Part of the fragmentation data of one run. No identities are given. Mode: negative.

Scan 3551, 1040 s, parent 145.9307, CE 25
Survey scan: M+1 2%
100.9333 | 100
101.0606 | 92
83.0498 | 58
71.9180 | 48
121.0191 | 41
92.1170 | 36
108.0205 | 36
51.0116 | 35

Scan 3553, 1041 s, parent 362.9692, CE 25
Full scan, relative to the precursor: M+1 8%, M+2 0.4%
202.0788 | 100
168.9893 | 64
318.9797 | 58
118.9923 | 23
202.1010 | 11
202.1074 | 5
319.9825 | 4
202.1138 | 3
202.8878 | 2
169.9931 | 2
202.1258 | 2
201.0715 | 2
177.7954 | 2
316.7030 | 1
165.1616 | 1
163.8828 | 1
262.2108 | 1
327.2725 | 1

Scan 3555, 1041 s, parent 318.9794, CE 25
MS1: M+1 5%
168.9893 | 100
202.0788 | 88
318.9798 | 65
118.9923 | 43
202.1011 | 10
169.9926 | 6
202.1075 | 5
202.0447 | 4
202.8879 | 3
150.9359 | 3
202.1137 | 2
119.9958 | 2
150.9529 | 1
150.9452 | 1
217.2017 | 1
263.8377 | 1
134.0235 | 1
120.0981 | 1

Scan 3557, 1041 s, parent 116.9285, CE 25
116.9282 | 100
99.9255 | 51
73.0291 | 17
99.0084 | 1
59.0135 | 1

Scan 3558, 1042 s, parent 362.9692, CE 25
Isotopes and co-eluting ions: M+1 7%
202.0788 | 100
168.9893 | 46
318.9798 | 41
118.9923 | 17
202.1010 | 12
202.8880 | 6
202.1074 | 5
319.9827 | 4
202.1139 | 3
201.0711 | 3
150.9410 | 2
150.9350 | 2
169.9932 | 2

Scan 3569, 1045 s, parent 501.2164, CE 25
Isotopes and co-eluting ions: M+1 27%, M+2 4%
202.0788 | 100
501.2172 | 72
202.1010 | 11
202.0495 | 6
202.1074 | 5
202.1138 | 3
201.0707 | 2
202.8877 | 2
361.7285 | 1
137.0530 | 1
143.0240 | 1
468.6933 | 1

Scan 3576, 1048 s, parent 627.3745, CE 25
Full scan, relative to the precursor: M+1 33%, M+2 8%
202.0788 | 100
627.3746 | 76
202.1011 | 10
202.0501 | 8
202.1137 | 4
202.8879 | 3
253.8710 | 2
121.0191 | 1
475.8175 | 1
500.7550 | 1
194.2068 | 1
98.0693 | 1
202.2576 | 1
156.0116 | 1
280.7232 | 1
132.0461 | 1

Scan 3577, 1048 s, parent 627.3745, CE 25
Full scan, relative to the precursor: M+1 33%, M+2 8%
202.0788 | 100
627.3771 | 29
202.1013 | 10
202.0500 | 10
202.1137 | 4
202.8885 | 2
113.0242 | 2
201.0705 | 2
240.1559 | 1
499.5562 | 1
250.2007 | 1
203.7789 | 1
524.5698 | 1
306.9035 | 1
84.9710 | 1
227.8333 | 1
432.6605 | 1

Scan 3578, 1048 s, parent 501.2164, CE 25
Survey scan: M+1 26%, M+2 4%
202.0788 | 100
501.2180 | 25
202.1011 | 10
202.0502 | 8
202.1075 | 4
202.0385 | 4
202.1135 | 3
202.0430 | 3
150.9411 | 2
150.9342 | 2
484.3907 | 1
261.7767 | 1
394.6938 | 1

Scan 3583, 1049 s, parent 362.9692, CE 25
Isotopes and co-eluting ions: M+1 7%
202.0788 | 100
168.9893 | 44
318.9796 | 42
118.9924 | 16
202.1012 | 10
202.0498 | 8
202.1073 | 5
319.9825 | 4
202.0447 | 4
169.9931 | 2
202.1191 | 2
255.0798 | 1
201.0711 | 1

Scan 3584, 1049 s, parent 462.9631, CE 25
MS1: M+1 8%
202.0788 | 100
202.1012 | 9
202.1077 | 5
168.9893 | 3
150.9378 | 2
418.9726 | 2
201.0712 | 1
102.8959 | 1
337.1905 | 1
93.9211 | 1
218.9852 | 1
292.8204 | 1
150.9469 | 1

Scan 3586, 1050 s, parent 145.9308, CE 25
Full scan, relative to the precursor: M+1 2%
83.0498 | 100
100.9332 | 93
101.0604 | 58
75.8769 | 31
77.9126 | 30
113.9119 | 29
81.0208 | 29

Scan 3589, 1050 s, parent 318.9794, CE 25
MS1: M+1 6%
168.9893 | 100
318.9797 | 62
202.0788 | 48
118.9923 | 40
202.1012 | 6
202.0445 | 3
202.1071 | 2
202.0493 | 2
202.8893 | 1
169.9936 | 1
202.1142 | 1
254.0430 | 1

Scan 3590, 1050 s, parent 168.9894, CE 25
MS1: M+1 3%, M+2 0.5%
168.9894 | 100
164.4923 | 3
51.6620 | 3
143.1269 | 2
66.1436 | 2
56.8135 | 2
119.4157 | 2
61.2041 | 2
69.2386 | 2

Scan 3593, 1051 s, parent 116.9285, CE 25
116.9282 | 100
99.9254 | 43
73.0291 | 19
99.0086 | 1
81.0119 | 1
71.0497 | 1

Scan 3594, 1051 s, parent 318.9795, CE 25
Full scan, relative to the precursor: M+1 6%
168.9893 | 100
202.0788 | 92
318.9795 | 64
118.9924 | 42
202.0499 | 9
202.1011 | 8
169.9926 | 5
202.8883 | 5
150.9384 | 3
201.0708 | 3
119.9959 | 2
101.0093 | 1
99.9287 | 1

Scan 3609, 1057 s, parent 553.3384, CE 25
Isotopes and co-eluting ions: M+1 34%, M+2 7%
553.3383 | 100
202.0788 | 22
202.1013 | 2
202.1073 | 1
389.2694 | 1
202.0431 | 1
202.0386 | 1
202.8873 | 1

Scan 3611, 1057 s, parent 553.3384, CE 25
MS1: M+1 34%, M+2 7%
553.3383 | 100
202.0788 | 62
202.1010 | 6
202.0504 | 4
389.2696 | 3
202.1078 | 3
202.8889 | 2
101.0243 | 1
150.9354 | 1
390.2729 | 1
356.7546 | 1
117.8957 | 1
150.9516 | 1
150.9593 | 1
127.0544 | 1
498.8239 | 1
126.0521 | 1
112.8468 | 1

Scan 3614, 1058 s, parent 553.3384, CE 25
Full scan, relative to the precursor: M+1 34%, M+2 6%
202.0788 | 100
202.1010 | 9
202.0500 | 8
202.0384 | 3
202.1136 | 3
201.0706 | 2
150.9378 | 2
202.8875 | 2
509.2076 | 1
511.5123 | 1
198.8734 | 1
342.6795 | 1
93.8608 | 1

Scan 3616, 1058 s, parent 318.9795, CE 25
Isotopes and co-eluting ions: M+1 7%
168.9893 | 100
318.9797 | 96
202.0788 | 53
118.9923 | 36
202.1010 | 6
202.1076 | 3
202.0390 | 2
202.0408 | 1
169.9928 | 1

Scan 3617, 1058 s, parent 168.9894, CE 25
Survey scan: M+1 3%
168.9893 | 100
62.3141 | 3
87.7121 | 2
54.2468 | 2
119.7224 | 2
97.9152 | 2
124.6322 | 2
61.0981 | 2
65.3204 | 2
51.5647 | 2

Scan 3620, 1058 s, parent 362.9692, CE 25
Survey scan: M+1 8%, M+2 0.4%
202.0788 | 100
168.9893 | 72
318.9798 | 53
118.9923 | 25
202.1012 | 12
202.1074 | 5
202.0386 | 4
202.1136 | 4
319.9823 | 3
202.8865 | 3
202.0423 | 2
169.9925 | 2
242.0578 | 1
202.9286 | 1
146.0066 | 1

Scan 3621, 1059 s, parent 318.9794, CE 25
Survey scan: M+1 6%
168.9893 | 100
202.0788 | 98
318.9797 | 81
118.9923 | 42
202.1009 | 11
202.1075 | 6
202.8874 | 5
169.9929 | 5
201.0714 | 2
150.9364 | 2
107.0088 | 1
192.0792 | 1

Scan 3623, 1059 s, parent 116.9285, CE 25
116.9282 | 100
99.9255 | 42
73.0291 | 19
99.0086 | 2
87.0457 | 1
71.0500 | 1

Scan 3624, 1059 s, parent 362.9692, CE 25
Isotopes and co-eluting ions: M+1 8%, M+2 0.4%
202.0788 | 100
168.9893 | 45
318.9796 | 42
118.9924 | 16
202.1013 | 9
202.0504 | 6
202.0440 | 5
202.1075 | 4
319.9832 | 3
169.9927 | 2
164.1480 | 1
173.0511 | 1
114.8936 | 1
144.1622 | 1
124.8581 | 1
70.9992 | 1

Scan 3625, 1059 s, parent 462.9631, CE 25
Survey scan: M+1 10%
202.0788 | 100
202.1013 | 9
202.1074 | 5
418.9739 | 3
168.9893 | 2
150.9417 | 1
201.0711 | 1
92.9164 | 1
150.9341 | 1
365.8951 | 1
150.9579 | 1
204.1867 | 1
249.1616 | 1
412.4725 | 1

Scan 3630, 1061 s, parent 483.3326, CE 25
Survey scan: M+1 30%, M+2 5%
202.0788 | 100
483.3341 | 25
202.1012 | 11
202.1074 | 5
202.1197 | 2
201.9615 | 2
403.4513 | 1
68.9360 | 1
111.0264 | 1
188.1953 | 1

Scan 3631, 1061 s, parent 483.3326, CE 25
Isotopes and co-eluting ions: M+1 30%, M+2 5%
202.0788 | 100
202.1011 | 10
483.3336 | 6
202.0438 | 6
202.1075 | 4
202.8885 | 3
150.9377 | 2
202.1199 | 2
234.8534 | 1
277.7495 | 1
435.5169 | 1
219.9307 | 1
282.8199 | 1
340.1936 | 1

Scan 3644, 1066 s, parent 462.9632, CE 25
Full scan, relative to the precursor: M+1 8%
202.0788 | 100
202.1012 | 10
202.0500 | 8
202.1141 | 4
418.9744 | 3
202.8874 | 2
168.9896 | 2
218.9871 | 2
201.0711 | 1
236.2791 | 1
168.0176 | 1
258.9435 | 1

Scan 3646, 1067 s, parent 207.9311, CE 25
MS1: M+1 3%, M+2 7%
202.0788 | 100
202.1009 | 9
202.0443 | 6
101.9408 | 5
202.1075 | 4
202.8887 | 3
145.9310 | 3
150.9417 | 2
117.9355 | 2
150.9341 | 2
118.9928 | 2
87.9249 | 2
127.8701 | 2
164.9942 | 2
140.1361 | 2
201.0705 | 2

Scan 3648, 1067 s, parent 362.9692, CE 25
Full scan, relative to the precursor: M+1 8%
202.0788 | 100
168.9893 | 69
318.9798 | 58
118.9924 | 19
202.1010 | 11
202.0435 | 7
202.1078 | 6
202.1198 | 2
319.9827 | 2
319.0015 | 2
200.8177 | 1
270.9044 | 1
220.1447 | 1

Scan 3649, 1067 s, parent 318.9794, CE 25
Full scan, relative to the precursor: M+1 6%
168.9893 | 100
318.9798 | 85
202.0788 | 60
118.9923 | 43
202.1007 | 6
202.1075 | 3
202.8887 | 2
201.0708 | 2
169.9930 | 1
202.1193 | 1

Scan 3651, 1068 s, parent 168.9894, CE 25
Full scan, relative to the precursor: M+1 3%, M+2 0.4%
168.9893 | 100
119.5066 | 3
53.4436 | 3
65.8912 | 3
119.4739 | 3
75.0276 | 3
88.6512 | 2
67.3754 | 2

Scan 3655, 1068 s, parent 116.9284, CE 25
116.9282 | 100
99.9255 | 49
73.0290 | 19
99.0085 | 3

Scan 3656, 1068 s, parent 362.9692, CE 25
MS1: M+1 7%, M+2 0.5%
202.0788 | 100
168.9893 | 45
318.9798 | 36
118.9923 | 15
202.1011 | 11
202.0498 | 5
202.1075 | 5
202.0444 | 5
202.8892 | 4
319.9835 | 3
202.1194 | 3
150.9374 | 2
201.9606 | 2
202.1142 | 2
150.9433 | 2
348.2573 | 1
332.1115 | 1
169.9925 | 1

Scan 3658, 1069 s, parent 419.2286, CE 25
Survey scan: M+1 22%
202.0788 | 100
419.2295 | 20
202.1011 | 11
202.0504 | 7
202.1075 | 3
113.0245 | 3
243.1971 | 3
201.0706 | 1
211.2465 | 1
75.0085 | 1
71.0132 | 1
69.9869 | 1
173.0367 | 1
67.9671 | 1
78.8741 | 1

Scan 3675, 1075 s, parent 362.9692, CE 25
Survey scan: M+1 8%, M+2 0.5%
202.0788 | 100
168.9893 | 78
318.9797 | 77
118.9923 | 24
202.1009 | 11
202.1076 | 6
202.8889 | 3
319.9832 | 3
318.9579 | 2
319.0018 | 2
201.0714 | 2
169.9931 | 2
345.0880 | 1
167.9258 | 1
241.2633 | 1
165.1604 | 1
152.9157 | 1
280.9380 | 1

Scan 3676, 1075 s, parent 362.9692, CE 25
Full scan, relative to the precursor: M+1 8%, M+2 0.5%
202.0788 | 100
318.9798 | 48
168.9893 | 44
118.9923 | 16
202.1012 | 13
202.1074 | 6
202.0437 | 5
319.9830 | 4
202.0321 | 3
150.9361 | 2
169.9928 | 2
202.0500 | 2
202.1195 | 2
202.1141 | 2
348.4202 | 1
150.9420 | 1
78.9605 | 1
80.9754 | 1

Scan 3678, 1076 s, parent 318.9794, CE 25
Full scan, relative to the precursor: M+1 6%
168.9893 | 100
202.0788 | 89
318.9797 | 72
118.9923 | 40
202.1010 | 10
169.9926 | 6
202.1075 | 5
202.8872 | 2
201.0711 | 1
222.1601 | 1
144.0798 | 1
64.0370 | 1
110.0645 | 1
125.0847 | 1

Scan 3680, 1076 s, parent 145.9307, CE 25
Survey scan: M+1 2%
100.9333 | 100
101.0606 | 80
83.0498 | 77
101.9336 | 59
67.0978 | 46
77.9141 | 40

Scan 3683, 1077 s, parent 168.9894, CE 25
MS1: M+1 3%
168.9893 | 100
159.7777 | 3
71.4337 | 3
72.1961 | 3
73.3674 | 3
121.3278 | 3
120.2184 | 2
78.8438 | 2
130.2900 | 2
59.3957 | 2
123.0620 | 2

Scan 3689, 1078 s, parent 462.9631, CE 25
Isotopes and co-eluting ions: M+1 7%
202.0788 | 100
202.1012 | 10
202.0500 | 8
202.8894 | 3
418.9745 | 3
202.0254 | 3
202.1140 | 2
218.9863 | 2
168.9897 | 2
445.2947 | 1
437.3189 | 1
221.2743 | 1
308.3488 | 1
235.2444 | 1

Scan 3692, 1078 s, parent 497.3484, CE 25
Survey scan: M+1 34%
202.0788 | 100
202.1011 | 9
202.1074 | 5
497.3501 | 3
89.0241 | 2
202.1146 | 2
201.0714 | 1
445.5047 | 1
433.2219 | 1
472.5219 | 1
359.9062 | 1

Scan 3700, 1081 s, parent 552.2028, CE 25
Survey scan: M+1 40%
202.0788 | 100
202.1011 | 10
202.1080 | 5
202.0432 | 5
202.8868 | 3
201.0703 | 2
462.2097 | 2
202.1201 | 2
171.0802 | 1
460.1938 | 1
427.0562 | 1
317.3122 | 1
313.7005 | 1
216.7658 | 1
187.1579 | 1

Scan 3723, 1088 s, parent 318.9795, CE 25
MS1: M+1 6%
168.9893 | 100
318.9797 | 79
202.0788 | 54
118.9923 | 43
202.0960 | 7
202.1007 | 5
202.1075 | 3
202.1138 | 2
202.8879 | 2

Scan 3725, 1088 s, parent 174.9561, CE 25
146.9610 | 100
118.9660 | 39
150.9346 | 18
150.9427 | 17
150.9585 | 15
150.9108 | 14

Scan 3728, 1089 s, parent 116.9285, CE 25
116.9282 | 100
99.9255 | 50
73.0291 | 16
71.0499 | 1
85.1142 | 1

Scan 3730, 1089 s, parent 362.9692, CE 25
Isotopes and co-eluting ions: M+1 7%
202.0788 | 100
168.9893 | 74
318.9798 | 59
118.9924 | 21
202.1006 | 9
202.1075 | 5
319.9822 | 3
202.1140 | 2
201.0711 | 2
202.8857 | 2
169.9928 | 1
253.0697 | 1
84.9660 | 1

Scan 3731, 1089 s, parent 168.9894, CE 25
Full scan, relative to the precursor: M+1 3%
168.9893 | 100
102.0102 | 2
52.9103 | 2
63.9345 | 2

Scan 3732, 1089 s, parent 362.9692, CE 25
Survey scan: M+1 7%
202.0788 | 100
168.9893 | 53
318.9797 | 38
118.9923 | 14
202.1011 | 13
202.1074 | 6
319.9831 | 4
202.8870 | 3
201.0705 | 3
202.1199 | 2
150.9404 | 2
169.9927 | 2
62.9563 | 1
61.0874 | 1
93.1244 | 1
150.9324 | 1
66.0406 | 1
150.9491 | 1

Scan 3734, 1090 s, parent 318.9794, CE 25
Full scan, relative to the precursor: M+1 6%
168.9893 | 100
202.0788 | 84
318.9798 | 70
118.9923 | 34
202.1010 | 9
202.1076 | 5
169.9926 | 5
202.1193 | 2
119.9962 | 1
219.7497 | 1
193.7846 | 1
186.9578 | 1
83.9426 | 1

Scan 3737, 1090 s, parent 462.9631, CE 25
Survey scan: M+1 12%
202.0788 | 100
202.1011 | 10
202.0500 | 8
202.0443 | 5
202.1074 | 4
168.9894 | 3
202.1260 | 2
201.0712 | 2
218.9864 | 2
168.8436 | 1
419.4617 | 1
268.9823 | 1
170.8796 | 1
93.9078 | 1
278.0737 | 1
122.0787 | 1
126.0063 | 1

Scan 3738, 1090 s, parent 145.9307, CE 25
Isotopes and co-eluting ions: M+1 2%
101.0604 | 100
100.9333 | 67
83.0498 | 57
70.8969 | 26
56.9831 | 26

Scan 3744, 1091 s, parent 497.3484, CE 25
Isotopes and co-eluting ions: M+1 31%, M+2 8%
202.0788 | 100
202.1010 | 9
497.3502 | 6
202.0439 | 6
202.1076 | 6
202.8875 | 4
202.1198 | 2
201.0709 | 2
316.2033 | 1
385.1374 | 1
89.0164 | 1
344.0831 | 1
315.8907 | 1
299.2998 | 1
115.9835 | 1
107.9512 | 1

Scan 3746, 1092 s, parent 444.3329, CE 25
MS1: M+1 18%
202.0788 | 100
255.2334 | 19
202.1011 | 10
202.0436 | 7
202.1077 | 5
256.2374 | 3
202.8865 | 2
202.1197 | 2
201.0714 | 2
109.9152 | 1
317.8623 | 1
440.0567 | 1
144.9142 | 1
187.8360 | 1
67.9777 | 1
145.9597 | 1

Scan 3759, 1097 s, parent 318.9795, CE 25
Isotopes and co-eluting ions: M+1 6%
168.9893 | 100
318.9797 | 67
202.0788 | 50
118.9923 | 39
202.1010 | 6
202.1074 | 3
169.9927 | 2
202.1133 | 2
202.8872 | 1
201.0718 | 1

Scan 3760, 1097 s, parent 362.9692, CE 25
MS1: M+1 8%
202.0788 | 100
168.9893 | 51
318.9797 | 40
118.9923 | 17
202.1011 | 12
202.1138 | 4
319.9830 | 4
202.8855 | 2
169.9929 | 2
201.0712 | 2
305.9124 | 1
143.8929 | 1

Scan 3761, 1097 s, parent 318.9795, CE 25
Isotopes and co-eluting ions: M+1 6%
168.9893 | 100
202.0788 | 91
318.9798 | 79
118.9923 | 43
202.1010 | 11
202.1074 | 5
169.9927 | 5
202.8876 | 3
150.9357 | 2
202.1139 | 2
119.9961 | 2
150.9438 | 2
200.0278 | 1
75.8987 | 1
315.1819 | 1
201.0710 | 1
150.9272 | 1
84.8892 | 1

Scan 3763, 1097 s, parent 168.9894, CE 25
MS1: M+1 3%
168.9893 | 100
127.1415 | 2
88.0629 | 2
53.0550 | 2
102.8759 | 2

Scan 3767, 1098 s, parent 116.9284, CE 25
116.9282 | 100
99.9255 | 50
73.0291 | 17
99.0084 | 1
67.0525 | 1
77.0605 | 1

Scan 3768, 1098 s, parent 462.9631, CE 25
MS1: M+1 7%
202.0788 | 100
202.1012 | 10
202.1074 | 4
202.8879 | 4
201.0709 | 2
218.9859 | 2
150.9420 | 2
150.9345 | 1
421.7896 | 1
178.9807 | 1

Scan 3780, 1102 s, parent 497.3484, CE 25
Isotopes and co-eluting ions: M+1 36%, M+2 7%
202.0788 | 100
202.1012 | 10
202.1142 | 4
202.8859 | 2
201.0712 | 2
353.2789 | 1
490.7119 | 1
299.2592 | 1
285.3476 | 1
409.0949 | 1
89.0450 | 1
86.0353 | 1

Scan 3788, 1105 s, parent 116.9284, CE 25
116.9282 | 100
99.9255 | 51
73.0291 | 17
99.0085 | 2
80.0564 | 1
53.9841 | 1

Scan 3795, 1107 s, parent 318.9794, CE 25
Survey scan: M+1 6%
168.9893 | 100
318.9797 | 63
202.0788 | 45
118.9923 | 38
202.0959 | 6
202.1009 | 5
202.8875 | 2
169.9925 | 2
202.1141 | 1
201.0707 | 1

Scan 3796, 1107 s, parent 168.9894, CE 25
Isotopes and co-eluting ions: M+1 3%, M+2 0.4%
168.9893 | 100
150.9419 | 4
150.9357 | 4
103.9785 | 3
101.0442 | 2

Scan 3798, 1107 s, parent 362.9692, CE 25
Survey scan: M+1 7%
202.0788 | 100
168.9893 | 86
318.9798 | 65
118.9923 | 25
202.1013 | 13
319.9830 | 5
202.8875 | 5
202.1136 | 4
169.9930 | 3
319.0013 | 2
201.9595 | 2
201.0705 | 2
231.9787 | 2
340.7445 | 1
339.3757 | 1
360.4200 | 1
147.0621 | 1

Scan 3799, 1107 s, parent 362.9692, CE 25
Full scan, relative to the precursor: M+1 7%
202.0788 | 100
318.9798 | 57
168.9893 | 51
118.9924 | 20
202.1009 | 11
319.9832 | 5
202.1138 | 3
169.9931 | 3
319.0015 | 1
74.8930 | 1
207.1596 | 1

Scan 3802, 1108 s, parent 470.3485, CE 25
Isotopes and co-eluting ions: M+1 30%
202.0788 | 100
281.2490 | 24
202.1012 | 11
202.0498 | 8
282.2525 | 4
202.1141 | 3
201.0711 | 2
258.8447 | 1
131.1394 | 1
203.8328 | 1

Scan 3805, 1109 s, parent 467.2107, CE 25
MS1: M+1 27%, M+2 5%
202.0788 | 100
96.9597 | 23
202.1011 | 10
467.2117 | 8
202.0504 | 5
202.1074 | 5
202.0442 | 5
149.0043 | 1
203.8244 | 1
280.9915 | 1
85.9734 | 1
191.8829 | 1

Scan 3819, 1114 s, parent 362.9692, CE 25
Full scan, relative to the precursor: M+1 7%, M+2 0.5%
202.0788 | 100
318.9798 | 93
168.9893 | 68
118.9923 | 26
202.1011 | 11
202.1075 | 5
319.9830 | 4
202.1136 | 4
202.0428 | 3
202.8884 | 3
202.0389 | 3
319.0015 | 2
318.9575 | 2
201.0712 | 2
169.9924 | 2
219.0727 | 1
181.0625 | 1
101.0007 | 1

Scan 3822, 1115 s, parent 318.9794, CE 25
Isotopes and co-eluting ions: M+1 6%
168.9894 | 100
318.9795 | 73
202.0788 | 51
118.9924 | 40
202.0432 | 3
202.1076 | 2
202.8876 | 2
169.9930 | 2

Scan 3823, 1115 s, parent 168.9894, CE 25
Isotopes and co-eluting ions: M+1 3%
168.9893 | 100
99.0801 | 3
114.7188 | 2
58.4297 | 2
66.2722 | 2
154.6118 | 2
83.7723 | 2
90.1515 | 2
59.6325 | 2
51.3354 | 2
52.6077 | 2
83.1960 | 2
66.6297 | 2
106.2683 | 2
103.4003 | 2
60.4888 | 2
79.2696 | 2
52.4191 | 2

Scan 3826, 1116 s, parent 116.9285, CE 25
116.9282 | 100
99.9255 | 46
73.0291 | 16
71.1003 | 1
71.0496 | 1
92.0118 | 1
63.0299 | 1
51.0446 | 1

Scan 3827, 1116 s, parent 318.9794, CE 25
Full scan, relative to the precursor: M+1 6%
168.9893 | 100
202.0788 | 87
318.9797 | 66
118.9923 | 40
202.1009 | 9
202.1075 | 5
169.9928 | 4
202.1135 | 4
202.8876 | 2
150.9357 | 2
150.9421 | 2
152.8669 | 1
119.9957 | 1
148.0938 | 1
139.9740 | 1

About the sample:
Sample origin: Homo sapiens
MS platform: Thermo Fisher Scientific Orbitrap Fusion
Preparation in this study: Milk and stool extracted with ice-cold methanol (stool in methanol:water 1:1, bead-beaten), diluted 1:10; reversed-phase Luna C18 LC, Orbitrap Fusion, positive and negative mode, 120,000 resolution.
Sample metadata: clinical group: maternal vitamin D deficient (25-D <20 ng/mL); extract: methanol; material: infant stool; chromatography: Reversed phase; Phenomenex Luna C18 (100 mm x 1 mm, 3-micron, 100 angstrom Pore); sample source: Infant Stool MS Ionization
Study: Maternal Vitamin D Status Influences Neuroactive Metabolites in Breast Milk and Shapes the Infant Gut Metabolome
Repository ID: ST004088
